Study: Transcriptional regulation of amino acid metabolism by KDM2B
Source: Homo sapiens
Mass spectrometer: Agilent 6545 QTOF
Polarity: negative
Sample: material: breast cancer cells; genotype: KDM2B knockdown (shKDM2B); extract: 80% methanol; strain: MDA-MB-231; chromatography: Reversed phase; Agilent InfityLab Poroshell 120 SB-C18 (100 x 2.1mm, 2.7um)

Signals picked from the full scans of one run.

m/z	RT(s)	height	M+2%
349.0133	301	9.7e4	16
189.0179	301	6.9e4	-
235.0220	301	6.5e4	-
188.0215	301	5.2e4	-
401.1126	301	3.6e4	24
292.1309	301	2.3e5	-
429.1542	301	1.8e5	-
365.1358	301	1.3e5	-
144.0654	301	1.2e5	-
231.0868	301	1.2e5	-
92.0054	301	1.1e5	-
301.0599	301	9.1e4	-
220.0292	301	7.6e4	-
99.0073	301	5.6e4	-
443.1489	301	4.2e4	-
142.0650	301	3.8e4	-
147.0285	302	1.2e5	-
161.0445	302	9.1e4	-
243.0444	302	8.4e4	-
248.0412	302	5.5e4	-
287.0446	302	5.4e4	-
357.0213	302	4.0e4	22
233.0301	302	4.2e4	-
179.0168	303	4.4e4	-
206.0322	303	3.6e4	-
356.1113	303	6.4e4	-
171.0653	303	3.5e4	-
129.0545	305	3.6e5	-
372.1426	305	5.5e4	-
268.0828	305	6.5e4	-
364.1521	305	3.4e4	-
401.1682	306	4.6e4	-
293.1506	306	8.6e4	-
99.0073	306	5.2e4	-
178.9995	307	3.6e4	-
199.8042	307	2.7e5	-
223.8483	307	8.1e4	-
271.0477	307	3.5e4	-
201.8014	308	5.9e4	-
205.8391	308	4.5e4	-
229.1554	309	2.8e5	-
174.0586	310	4.6e4	-
146.0255	310	4.5e4	-
145.0301	311	2.6e5	-
249.0204	311	4.7e4	-
166.0135	311	3.5e4	-
98.9476	311	5.0e4	-
345.1783	312	9.5e4	-
232.0643	312	8.4e4	-
390.1341	312	6.8e4	-
249.0379	312	5.5e4	-
171.0111	314	8.5e4	-
355.0966	314	3.8e4	-
208.0606	314	3.7e4	-
301.0961	315	3.8e4	-
158.0810	317	1.2e5	-
693.7253	318	5.7e4	-
319.0967	318	5.3e4	-
227.1030	318	1.5e5	-
177.8437	318	4.6e4	-
127.0388	318	4.0e4	-
99.0438	319	1.7e5	-
143.0339	319	7.7e4	-
229.8817	319	5.6e4	-
221.8510	319	8.3e4	-
302.1354	322	4.0e4	-
188.0377	323	8.8e4	-
142.0497	323	3.4e4	-
179.0167	323	3.6e4	-
206.0487	324	7.3e4	-
422.1929	324	6.9e4	-
179.8407	326	4.3e4	-
308.1347	326	4.9e4	-
291.0987	327	1.1e5	-
330.1675	327	6.6e4	-
222.0768	328	3.5e4	-
411.1893	329	6.8e4	-
320.1177	329	5.7e4	10
157.0497	332	1.7e5	-
144.0653	333	1.4e5	-
388.1728	335	4.1e4	-
98.0597	336	2.5e5	-
158.0810	336	2.0e5	-
300.9037	336	1.7e5	62
178.0335	336	1.1e5	-
265.1327	336	9.1e4	-
171.0652	336	6.4e4	-
338.8773	336	4.5e4	40
336.8806	336	4.4e4	-
244.0257	336	4.4e4	-
267.0812	336	1.2e5	-
464.6873	336	3.4e4	-
259.1301	339	3.2e5	-
296.0822	339	8.7e4	4
158.9774	339	7.3e4	-
215.0556	340	4.1e4	-
144.0653	342	1.2e5	-
137.0232	342	1.2e5	-
427.1247	342	6.1e4	-
279.0985	342	3.6e4	-
99.0073	343	5.2e4	-
130.0496	343	4.1e4	-
500.2056	344	4.4e4	-
491.6452	345	4.7e4	-
615.2094	345	3.6e4	-
516.1764	346	7.3e4	-
144.0338	346	5.1e4	-
525.1658	347	3.7e4	-
419.2415	347	3.7e4	-
170.8321	347	7.1e4	-
197.0425	348	2.3e5	-
235.0794	348	1.1e5	-
187.0134	349	9.2e4	-
274.9861	349	4.9e4	-
85.0643	349	3.7e4	-
168.8351	349	4.9e4	-
369.0684	351	4.8e4	42
215.0818	353	8.7e4	-
255.0261	353	3.6e4	-
328.1513	355	9.5e4	-
188.0216	355	4.9e4	-
263.1400	355	3.5e4	-
245.1031	355	1.6e5	-
234.0255	355	9.1e4	-
248.0412	356	5.1e4	-
164.9263	356	1.2e5	-
255.0874	356	5.2e4	-
233.0301	357	3.8e4	-
220.0644	358	1.1e5	-
525.1659	360	5.5e4	-
187.0601	360	4.0e4	-
642.3214	361	7.1e4	6
630.3096	361	4.1e4	-
452.1674	362	7.3e4	-
189.0180	362	6.6e4	-
98.9475	362	4.6e4	-
214.0273	362	4.6e4	-
246.0385	362	3.7e4	-
130.0496	363	4.1e4	-
336.1561	364	1.5e5	-
422.1579	364	2.6e5	3
248.0244	364	5.7e4	-
98.0233	365	7.3e4	-
235.0220	366	7.0e4	-
318.1092	366	5.6e4	-
229.0715	366	4.0e4	-
169.9906	367	1.0e5	-
126.0004	367	6.2e4	-
352.1614	368	4.1e4	-
246.0806	369	4.0e4	-
293.1506	369	2.1e5	-
99.0073	369	5.2e4	-
327.1346	370	7.4e4	-
252.0875	371	1.6e5	-
356.1831	372	5.9e4	-
145.0495	373	1.8e5	-
187.0134	373	8.3e4	-
235.0797	373	1.2e5	-
127.0751	373	5.0e4	-
651.2927	374	3.0e5	-
197.0425	374	2.5e5	-
232.0465	374	5.4e4	-
274.9862	374	5.1e4	-
411.1266	374	1.3e5	-
287.1136	374	3.7e4	-
293.1148	375	1.9e5	-
383.0520	375	5.0e4	-
232.1007	375	4.9e4	-
201.0760	376	1.0e5	-
220.0291	377	8.7e4	-
905.4753	377	8.1e4	14
178.9768	377	3.5e4	-
382.5511	378	2.2e5	-
233.0429	379	4.5e4	-
462.1142	380	7.9e4	-
248.0413	380	6.1e4	-
407.1932	380	2.0e5	4
131.0335	381	7.7e4	-
221.9464	381	4.7e4	-
323.0700	381	4.1e4	-
287.1250	382	5.2e4	-
166.9231	382	4.3e4	-
452.0961	383	7.4e4	-
172.0970	384	5.6e4	-
299.1168	384	4.6e4	-
278.1244	385	2.8e5	-
268.0954	385	1.5e5	-
164.9263	385	1.2e5	-
146.0810	385	9.6e4	-
270.0925	385	5.8e4	-
221.8510	388	4.7e4	-
101.0037	388	1.5e5	-
699.3215	390	1.3e5	-
339.1021	390	5.9e4	-
221.9463	390	5.4e4	-
390.1675	391	2.0e5	-
500.3091	391	1.0e5	4
302.1515	392	6.9e4	-
190.0178	392	6.8e4	-
243.0873	392	6.6e4	-
